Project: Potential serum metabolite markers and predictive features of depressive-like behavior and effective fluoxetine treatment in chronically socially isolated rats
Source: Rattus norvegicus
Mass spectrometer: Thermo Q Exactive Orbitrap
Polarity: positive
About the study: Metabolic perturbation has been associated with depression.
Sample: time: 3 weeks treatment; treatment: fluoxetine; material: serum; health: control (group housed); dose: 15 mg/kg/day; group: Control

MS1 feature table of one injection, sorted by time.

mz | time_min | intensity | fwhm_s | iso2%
563.2635 | 1.43 | 2.2e5 | 13 | -
109.0646 | 1.43 | 2.1e5 | 13 | -
198.1120 | 1.43 | 2.0e5 | 20 | -
212.1487 | 1.43 | 1.7e5 | 20 | -
168.1226 | 1.43 | 1.5e5 | 23 | -
187.0783 | 1.43 | 1.3e5 | 17 | -
214.1068 | 1.43 | 1.1e5 | 26 | -
216.1223 | 1.43 | 1.0e5 | 26 | -
239.1480 | 1.49 | 1.6e6 | 13 | -
297.1435 | 1.49 | 1.3e6 | 10 | -
146.9799 | 1.49 | 7.6e5 | 66 | -
196.0963 | 1.49 | 5.6e5 | 16 | -
226.1431 | 1.49 | 4.7e5 | 13 | -
251.1845 | 1.49 | 1.3e5 | 20 | -
384.3457 | 1.49 | 5.0e4 | 53 | -
103.9549 | 1.49 | 4.8e4 | 33 | -
256.2990 | 1.49 | 4.7e4 | 29 | -
81.0468 | 1.49 | 2.9e4 | 29 | -
91.0581 | 1.49 | 2.1e4 | 19 | -
60.0445 | 1.54 | 1.3e6 | 19 | -
124.0390 | 1.54 | 1.2e6 | 13 | -
285.0747 | 1.54 | 6.9e5 | 19 | -
158.0808 | 1.54 | 5.8e5 | 13 | -
300.2006 | 1.54 | 5.0e5 | 19 | -
201.1017 | 1.54 | 4.5e5 | 19 | -
83.0576 | 1.54 | 4.0e5 | 19 | -
146.0808 | 1.54 | 3.6e5 | 10 | -
212.1275 | 1.54 | 3.5e5 | 20 | -
585.2685 | 1.54 | 3.3e5 | 23 | -
206.0806 | 1.54 | 3.3e5 | 16 | -
172.0963 | 1.54 | 3.2e5 | 20 | -
155.0811 | 1.54 | 3.2e5 | 13 | -
255.1118 | 1.54 | 3.0e5 | 23 | -
188.0700 | 1.54 | 2.8e5 | 13 | -
160.0965 | 1.54 | 2.5e5 | 16 | -
125.0706 | 1.54 | 2.4e5 | 13 | -
344.2267 | 1.54 | 2.4e5 | 10 | -
152.0701 | 1.54 | 2.2e5 | 13 | -
125.0958 | 1.54 | 2.2e5 | 13 | -
101.0707 | 1.54 | 2.0e5 | 13 | -
211.1071 | 1.54 | 2.0e5 | 16 | -
261.1224 | 1.54 | 1.9e5 | 16 | -
142.0859 | 1.54 | 1.7e5 | 13 | -
140.0702 | 1.54 | 1.7e5 | 20 | -
144.1016 | 1.54 | 1.4e5 | 16 | -
159.0912 | 1.54 | 1.3e5 | 13 | -
119.0602 | 1.54 | 9.9e4 | 16 | -
244.1172 | 1.54 | 9.4e4 | 19 | -
339.1943 | 1.54 | 8.6e4 | 20 | -
156.1015 | 1.54 | 8.5e4 | 39 | -
136.0754 | 1.54 | 7.9e4 | 23 | -
143.0811 | 1.54 | 7.5e4 | 16 | -
373.1998 | 1.54 | 7.4e4 | 16 | -
100.1118 | 1.54 | 6.8e4 | 26 | -
191.0810 | 1.54 | 6.3e4 | 26 | -
167.0699 | 1.54 | 5.9e4 | 20 | -
106.0521 | 1.54 | 4.2e4 | 45 | -
111.0550 | 1.59 | 1.5e6 | 13 | -
169.0967 | 1.59 | 7.1e5 | 13 | -
164.0701 | 1.59 | 6.7e5 | 10 | -
89.0707 | 1.59 | 4.7e5 | 10 | -
141.0655 | 1.59 | 2.9e5 | 16 | -
170.0807 | 1.59 | 2.8e5 | 13 | -
301.1172 | 1.59 | 2.2e5 | 13 | -
391.2828 | 1.59 | 2.0e5 | 19 | -
391.2096 | 1.59 | 1.0e5 | 19 | -
188.1276 | 1.59 | 9.3e4 | 30 | -
355.1895 | 1.59 | 9.3e4 | 20 | -
296.1342 | 1.59 | 7.1e4 | 13 | -
144.0652 | 1.59 | 6.9e4 | 23 | -
122.0839 | 1.59 | 6.9e4 | 16 | -
358.2069 | 1.59 | 6.5e4 | 20 | -
126.0547 | 1.59 | 5.8e4 | 26 | -
79.0414 | 1.59 | 4.8e4 | 46 | -
148.0753 | 1.59 | 3.3e4 | 20 | -
132.0652 | 1.65 | 1.1e6 | 10 | -
219.1122 | 1.65 | 9.3e5 | 10 | -
223.0514 | 1.65 | 5.9e5 | 19 | -
79.0211 | 1.65 | 5.8e5 | 16 | -
160.0753 | 1.65 | 5.0e5 | 10 | -
104.0704 | 1.65 | 5.0e5 | 16 | -
128.1067 | 1.65 | 4.7e5 | 13 | -
225.1227 | 1.65 | 3.9e5 | 13 | -
189.0939 | 1.65 | 3.8e5 | 10 | -
388.2528 | 1.65 | 3.5e5 | 16 | -
213.1228 | 1.65 | 3.5e5 | 13 | -
74.0963 | 1.65 | 3.4e5 | 63 | -
128.0703 | 1.65 | 3.2e5 | 16 | -
110.0598 | 1.65 | 3.0e5 | 13 | -
114.0547 | 1.65 | 2.9e5 | 16 | -
205.0409 | 1.65 | 2.7e5 | 19 | -
76.0392 | 1.65 | 1.9e5 | 13 | -
151.0862 | 1.65 | 1.4e5 | 19 | -
232.1173 | 1.65 | 1.3e5 | 13 | -
177.1018 | 1.65 | 1.2e5 | 16 | -
237.1227 | 1.65 | 1.1e5 | 26 | -
343.3387 | 1.65 | 8.1e4 | 19 | -
122.0598 | 1.65 | 5.6e4 | 10 | -
100.0391 | 1.65 | 3.8e4 | 50 | -
131.0893 | 1.65 | 3.1e4 | 46 | -
239.1384 | 1.70 | 1.0e6 | 13 | -
601.2639 | 1.70 | 2.8e5 | 10 | -
139.0498 | 1.76 | 1.2e6 | 10 | -
202.1068 | 1.76 | 6.7e5 | 10 | -
184.0963 | 1.76 | 5.9e5 | 16 | -
299.1380 | 1.76 | 3.1e5 | 13 | -
171.1123 | 1.76 | 3.1e5 | 13 | -
432.2788 | 1.76 | 2.8e5 | 16 | -
246.1328 | 1.76 | 2.0e5 | 10 | -
167.0811 | 1.76 | 1.2e5 | 29 | -
149.1071 | 1.76 | 1.2e5 | 13 | -
412.2138 | 1.76 | 7.0e4 | 13 | -
83.0809 | 1.76 | 4.3e4 | 16 | -
178.0890 | 1.81 | 8.4e5 | 10 | -
114.0910 | 1.81 | 6.6e5 | 13 | -
205.1329 | 1.81 | 2.6e5 | 10 | -
133.0757 | 1.81 | 1.2e5 | 20 | -
119.0893 | 1.81 | 5.9e4 | 33 | -
105.1101 | 1.81 | 5.1e4 | 20 | -
93.0445 | 1.81 | 2.8e4 | 29 | -
255.0642 | 1.86 | 1.1e6 | 13 | -
245.1486 | 1.86 | 6.1e5 | 13 | -
476.3046 | 1.86 | 2.4e5 | 13 | -
278.2104 | 1.86 | 2.0e5 | 10 | -
175.0473 | 1.86 | 1.4e5 | 10 | -
83.0697 | 1.86 | 1.1e5 | 13 | -
182.1172 | 1.86 | 8.7e4 | 10 | -
145.9851 | 1.86 | 7.4e4 | 56 | -
83.0399 | 1.86 | 6.7e4 | 55 | -
124.0998 | 1.86 | 3.6e4 | 53 | -
243.1009 | 1.92 | 5.6e5 | 13 | -
130.0648 | 1.92 | 4.8e5 | 13 | -
475.3337 | 1.92 | 3.7e5 | 13 | -
340.0837 | 1.92 | 2.5e5 | 16 | -
102.0548 | 1.92 | 1.5e5 | 16 | -
127.0499 | 1.97 | 6.3e5 | 13 | -
199.1071 | 1.97 | 2.6e5 | 16 | -
173.1281 | 1.97 | 2.5e5 | 10 | -
83.0548 | 1.97 | 1.3e5 | 16 | -
83.0653 | 1.97 | 8.8e4 | 46 | -
176.0372 | 1.97 | 6.9e4 | 33 | -
126.0910 | 2.03 | 1.6e6 | 13 | -
224.0683 | 2.03 | 9.0e5 | 23 | 73
125.1070 | 2.03 | 3.9e5 | 13 | -
74.0962 | 2.03 | 3.4e5 | 26 | -
342.3352 | 2.03 | 3.1e5 | 26 | -
152.0258 | 2.03 | 2.1e5 | 29 | -
155.0808 | 2.03 | 2.1e5 | 19 | -
178.0413 | 2.03 | 1.8e5 | 29 | -
182.0361 | 2.03 | 1.8e5 | 26 | -
691.1967 | 2.03 | 1.1e5 | 19 | -
390.3352 | 2.03 | 1.0e5 | 49 | -
127.0528 | 2.03 | 8.3e4 | 23 | -
143.0726 | 2.03 | 7.0e4 | 29 | -
165.0461 | 2.08 | 1.4e6 | 26 | -
164.0735 | 2.08 | 7.4e5 | 10 | -
248.0829 | 2.08 | 7.2e5 | 23 | 29
153.0694 | 2.08 | 7.1e5 | 23 | -
83.0626 | 2.08 | 7.0e5 | 52 | -
129.0695 | 2.08 | 6.0e5 | 26 | -
138.9942 | 2.08 | 5.9e5 | 26 | 35
140.0258 | 2.08 | 5.8e5 | 26 | -
83.0576 | 2.08 | 5.7e5 | 36 | -
387.1488 | 2.08 | 5.5e5 | 13 | -
64.0158 | 2.08 | 3.9e5 | 33 | -
168.0803 | 2.08 | 3.6e5 | 26 | -
143.0852 | 2.08 | 3.2e5 | 26 | -
177.0461 | 2.08 | 3.0e5 | 29 | -
172.0877 | 2.08 | 2.9e5 | 19 | -
130.0774 | 2.08 | 2.2e5 | 23 | -
142.0229 | 2.08 | 2.1e5 | 19 | -
166.0342 | 2.08 | 1.9e5 | 23 | -
209.0434 | 2.08 | 1.8e5 | 23 | -
520.3308 | 2.08 | 1.8e5 | 10 | -
167.0731 | 2.08 | 1.6e5 | 26 | -
101.0374 | 2.08 | 1.2e5 | 26 | -
114.0102 | 2.08 | 1.2e5 | 23 | -
128.0814 | 2.08 | 1.2e5 | 19 | -
170.0959 | 2.08 | 1.1e5 | 39 | -
144.0565 | 2.08 | 1.1e5 | 29 | -
142.0648 | 2.08 | 1.1e5 | 23 | -
171.0798 | 2.08 | 1.0e5 | 26 | -
154.0227 | 2.08 | 9.8e4 | 26 | -
542.8225 | 2.08 | 7.4e4 | 32 | -
149.0144 | 2.08 | 6.9e4 | 32 | -
180.0385 | 2.08 | 6.9e4 | 26 | -
226.0436 | 2.08 | 6.1e4 | 23 | -
98.9993 | 2.08 | 6.0e4 | 23 | -
67.0534 | 2.08 | 5.1e4 | 23 | -
102.0451 | 2.08 | 4.9e4 | 32 | -
107.0601 | 2.08 | 4.7e4 | 46 | -
151.0305 | 2.14 | 9.7e5 | 26 | 28
878.3872 | 2.14 | 2.3e5 | 13 | -
170.0806 | 2.14 | 2.3e5 | 10 | -
142.0773 | 2.14 | 1.5e5 | 29 | -
89.0378 | 2.14 | 1.2e5 | 23 | -
655.3125 | 2.14 | 1.1e5 | 16 | -
223.9920 | 2.14 | 9.1e4 | 23 | -
167.0385 | 2.14 | 8.9e4 | 29 | -
131.0811 | 2.14 | 4.2e4 | 36 | -
